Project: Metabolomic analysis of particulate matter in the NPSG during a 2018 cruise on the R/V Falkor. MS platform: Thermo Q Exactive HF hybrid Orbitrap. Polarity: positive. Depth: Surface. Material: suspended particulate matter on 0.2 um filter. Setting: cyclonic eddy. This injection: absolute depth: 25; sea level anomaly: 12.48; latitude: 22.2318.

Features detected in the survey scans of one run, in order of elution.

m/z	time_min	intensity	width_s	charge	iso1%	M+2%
195.027	4.42	7.0e4	15	-	-	-
299.185	4.42	6.6e4	88	-	-	-
136.076	4.42	5.7e4	23	-	-	-
113.071	4.42	5.6e4	6	-	-	-
151.123	4.43	1.5e5	294	-	-	-
174.137	4.43	1.4e5	17	-	-	-
112.084	4.43	8.7e4	274	-	-	-
292.212	4.43	7.1e4	51	-	-	-
313.143	4.43	5.8e4	16	-	-	-
385.222	4.43	5.7e4	10	-	-	-
300.181	4.43	5.7e4	14	-	-	-
199.133	4.45	9.1e4	270	-	-	-
128.131	4.45	7.6e4	16	-	-	-
309.169	4.46	5.8e4	11	-	-	-
143.107	4.46	5.8e4	10	-	-	-
137.107	4.46	5.0e4	14	-	-	-
163.075	4.48	8.6e4	261	-	-	-
167.093	4.48	5.9e4	24	-	-	-
344.207	4.48	5.4e4	26	-	-	-
239.089	4.48	4.7e4	26	-	-	-
337.205	4.49	8.7e4	196	-	-	-
173.081	4.49	5.6e4	8	-	-	-
243.159	4.49	5.3e4	15	-	-	-
339.142	4.49	5.2e4	11	-	-	-
122.547	4.49	5.2e4	6	-	-	-
119.069	4.49	5.1e4	7	-	-	-
196.004	4.51	1.4e5	14	-	-	-
185.154	4.51	7.5e4	271	-	-	-
83.086	4.51	5.2e4	14	-	-	-
388.233	4.51	5.1e4	10	-	-	-
358.222	4.51	4.6e4	7	-	-	-
167.154	4.51	4.6e4	9	-	-	-
184.073	4.52	7.9e4	18	-	-	-
240.123	4.54	6.2e4	46	-	-	-
90.092	4.55	8.3e4	67	-	-	-
241.155	4.58	9.8e4	223	-	-	-
322.222	4.58	5.2e4	7	-	-	-
137.133	4.58	5.1e4	8	-	-	-
424.254	4.58	4.9e4	14	-	-	-
215.128	4.60	2.4e5	301	-	-	-
